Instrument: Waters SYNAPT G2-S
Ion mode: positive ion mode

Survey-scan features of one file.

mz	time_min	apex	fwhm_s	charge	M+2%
102.006	0.51	8.3e2	16	-	-
191.138	0.72	7.8e2	23	-	-
214.911	1.05	2.3e3	11	-	-
110.001	1.05	1.5e3	7	-	-
230.886	1.05	1.4e3	7	-	-
246.859	1.05	8.8e2	7	-	-
100.950	1.05	6.9e2	26	-	-
228.119	1.13	3.6e3	4	1	-
162.107	1.22	6.9e5	7	1	1
103.032	1.22	3.5e4	7	-	-
102.084	1.22	8.4e3	7	-	-
60.073	1.22	6.1e3	7	-	-
85.021	1.22	5.3e3	9	-	-
191.936	1.22	1.0e3	8	-	-
288.143	1.22	9.2e2	8	-	-
144.095	1.25	2.1e4	9	1	-
170.972	1.25	1.6e3	9	-	-
154.975	1.25	8.8e2	7	-	-
140.961	1.25	8.4e2	10	-	-
131.923	1.34	5.1e3	10	-	-
133.920	1.34	1.7e3	10	-	-
90.896	1.34	6.9e2	10	-	-
176.122	1.46	1.3e3	6	-	-
204.118	1.68	5.4e5	7	1	1
85.021	1.68	4.7e4	7	1	-
145.043	1.68	3.4e4	7	1	-
144.095	1.68	5.5e3	7	-	-
429.226	1.68	4.2e3	11	1	-
60.073	1.68	3.9e3	7	-	-
407.243	1.68	3.8e3	11	-	-
700.272	1.68	2.5e3	13	-	-
507.174	1.68	1.7e3	11	-	-
167.025	1.68	1.5e3	17	-	-
491.199	1.68	9.1e2	15	-	-
497.217	1.68	8.5e2	13	-	-
559.192	1.68	7.2e2	13	-	-
226.101	1.74	5.0e3	7	1	-
141.952	1.80	3.0e3	183	-	-
97.961	1.87	5.1e3	188	-	-
345.681	2.79	1.0e3	13	-	-
